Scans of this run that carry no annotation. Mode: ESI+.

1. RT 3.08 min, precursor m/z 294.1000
160.086 ... 100, 161.074 ... 52, 132.089 ... 17, 247.128 ... 8, 248.149 ... 8, 133.089 ... 7

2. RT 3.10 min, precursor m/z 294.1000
160.077 ... 100, 161.058 ... 50, 132.086 ... 17, 248.150 ... 8, 247.130 ... 7, 133.083 ... 6

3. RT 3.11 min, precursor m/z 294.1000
160.077 ... 100, 161.073 ... 71, 132.105 ... 17, 248.130 ... 11, 133.121 ... 10, 247.167 ... 7

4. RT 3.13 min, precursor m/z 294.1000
160.055 ... 100, 161.057 ... 73, 132.074 ... 18, 248.092 ... 10, 133.076 ... 9, 247.118 ... 6

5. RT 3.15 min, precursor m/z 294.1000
160.050 ... 100, 161.043 ... 75, 132.095 ... 18, 248.148 ... 12, 133.085 ... 10, 247.143 ... 6

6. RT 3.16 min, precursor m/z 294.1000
160.067 ... 100, 161.061 ... 74, 132.094 ... 17, 248.157 ... 12, 133.091 ... 9, 247.128 ... 6

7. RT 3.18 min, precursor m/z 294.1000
160.066 ... 100, 161.021 ... 46, 132.093 ... 16, 247.114 ... 8, 248.118 ... 7, 133.076 ... 6

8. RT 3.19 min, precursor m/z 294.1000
160.083 ... 100, 161.088 ... 71, 132.131 ... 18, 248.141 ... 11, 133.145 ... 10, 247.179 ... 6

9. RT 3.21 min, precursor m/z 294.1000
160.074 ... 100, 161.033 ... 52, 132.086 ... 16, 248.157 ... 8, 247.145 ... 8, 133.110 ... 7

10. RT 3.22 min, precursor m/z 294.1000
160.110 ... 100, 161.079 ... 43, 132.090 ... 16, 247.150 ... 8, 248.176 ... 7, 133.091 ... 6

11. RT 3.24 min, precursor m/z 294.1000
160.098 ... 100, 161.080 ... 70, 132.112 ... 18, 248.157 ... 11, 133.093 ... 8, 247.182 ... 6

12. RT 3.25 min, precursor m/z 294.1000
160.068 ... 100, 161.029 ... 72, 132.062 ... 17, 248.234 ... 10, 133.069 ... 9, 247.132 ... 6

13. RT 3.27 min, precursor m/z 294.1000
160.040 ... 100, 161.052 ... 68, 132.070 ... 17, 248.075 ... 11, 133.067 ... 9, 247.087 ... 7

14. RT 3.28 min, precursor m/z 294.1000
160.087 ... 100, 161.091 ... 60, 132.131 ... 17, 248.164 ... 9, 247.189 ... 8, 133.129 ... 7

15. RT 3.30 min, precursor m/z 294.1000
160.100 ... 100, 161.047 ... 53, 132.088 ... 16, 248.110 ... 9, 247.116 ... 9, 133.109 ... 7

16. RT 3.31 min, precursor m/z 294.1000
160.067 ... 100, 161.067 ... 63, 132.093 ... 18, 248.159 ... 12, 133.091 ... 8, 247.165 ... 7

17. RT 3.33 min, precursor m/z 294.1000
160.095 ... 100, 161.062 ... 43, 132.079 ... 17, 247.109 ... 8, 248.144 ... 7, 133.076 ... 6

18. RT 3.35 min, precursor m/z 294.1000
160.084 ... 100, 161.095 ... 43, 132.138 ... 18, 247.189 ... 8, 248.205 ... 7, 133.145 ... 5

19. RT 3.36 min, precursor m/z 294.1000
160.071 ... 100, 161.044 ... 49, 132.088 ... 17, 248.085 ... 8, 247.150 ... 8, 133.093 ... 8

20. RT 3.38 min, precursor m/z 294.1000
160.074 ... 100, 161.035 ... 76, 132.067 ... 19, 248.142 ... 12, 133.059 ... 9, 247.128 ... 7

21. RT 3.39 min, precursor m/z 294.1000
160.068 ... 100, 161.065 ... 55, 132.082 ... 19, 248.151 ... 8, 247.165 ... 8, 133.088 ... 6

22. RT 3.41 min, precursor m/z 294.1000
160.025 ... 100, 161.048 ... 65, 132.066 ... 18, 248.124 ... 10, 133.081 ... 8, 247.092 ... 6

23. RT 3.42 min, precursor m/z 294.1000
160.073 ... 100, 161.074 ... 63, 132.117 ... 18, 248.134 ... 9, 133.098 ... 8, 247.135 ... 7

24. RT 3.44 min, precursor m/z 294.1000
160.119 ... 100, 161.069 ... 75, 132.100 ... 18, 248.163 ... 11, 133.106 ... 9, 247.153 ... 6

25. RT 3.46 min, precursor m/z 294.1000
160.083 ... 100, 161.054 ... 60, 132.094 ... 19, 248.143 ... 9, 247.148 ... 7, 133.069 ... 7

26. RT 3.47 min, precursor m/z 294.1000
160.095 ... 100, 161.071 ... 72, 132.118 ... 19, 248.144 ... 13, 133.095 ... 9, 247.163 ... 7

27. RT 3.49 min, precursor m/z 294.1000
160.039 ... 100, 161.060 ... 58, 132.104 ... 18, 248.183 ... 8, 247.146 ... 8, 133.087 ... 7

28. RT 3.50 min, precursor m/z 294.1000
160.048 ... 100, 161.047 ... 76, 132.067 ... 17, 248.111 ... 11, 133.079 ... 9, 247.128 ... 7

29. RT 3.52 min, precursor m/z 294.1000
160.084 ... 100, 161.067 ... 72, 132.119 ... 19, 248.148 ... 11, 133.090 ... 10, 247.155 ... 7

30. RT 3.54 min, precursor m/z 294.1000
160.084 ... 100, 161.053 ... 52, 132.130 ... 17, 248.164 ... 9, 247.162 ... 7, 133.145 ... 7

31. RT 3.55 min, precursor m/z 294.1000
160.110 ... 100, 161.062 ... 43, 132.110 ... 17, 247.131 ... 8, 248.167 ... 7, 133.117 ... 6

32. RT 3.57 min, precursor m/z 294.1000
160.078 ... 100, 161.061 ... 52, 132.096 ... 19, 248.071 ... 9, 247.110 ... 8, 133.074 ... 7

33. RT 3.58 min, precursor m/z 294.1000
160.112 ... 100, 161.094 ... 63, 132.133 ... 18, 248.239 ... 9, 133.130 ... 8, 247.183 ... 6

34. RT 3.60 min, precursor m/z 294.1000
160.070 ... 100, 161.063 ... 71, 132.077 ... 18, 248.202 ... 12, 133.087 ... 10, 247.093 ... 6

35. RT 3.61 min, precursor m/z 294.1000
160.077 ... 100, 161.064 ... 78, 132.108 ... 20, 248.107 ... 11, 133.089 ... 10, 247.153 ... 6

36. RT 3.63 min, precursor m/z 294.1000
160.065 ... 100, 161.041 ... 75, 132.087 ... 18, 248.113 ... 13, 133.075 ... 11, 247.136 ... 6

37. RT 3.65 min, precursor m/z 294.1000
160.071 ... 100, 161.059 ... 58, 132.076 ... 18, 248.094 ... 9, 247.116 ... 7, 133.051 ... 7

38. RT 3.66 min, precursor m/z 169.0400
141.051 ... 100, 152.023 ... 34, 151.103 ... 11, 126.062 ... 7, 127.130 ... 3, 142.171 ... 3, 125.116 ... 2

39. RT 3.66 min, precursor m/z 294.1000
160.084 ... 100, 161.075 ... 87, 132.106 ... 19, 248.156 ... 12, 133.104 ... 10, 247.148 ... 6

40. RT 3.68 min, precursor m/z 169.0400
141.065 ... 100, 152.047 ... 36, 151.141 ... 13, 126.139 ... 9, 123.138 ... 6, 127.073 ... 6, 137.090 ... 5, 142.103 ... 5, 125.148 ... 3

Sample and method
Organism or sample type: Homo sapiens
MS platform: LTQ Orbitrap Velos (Thermo Scientific)
Study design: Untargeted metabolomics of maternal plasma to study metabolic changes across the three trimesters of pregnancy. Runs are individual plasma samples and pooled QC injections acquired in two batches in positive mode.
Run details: material: maternal plasma
Data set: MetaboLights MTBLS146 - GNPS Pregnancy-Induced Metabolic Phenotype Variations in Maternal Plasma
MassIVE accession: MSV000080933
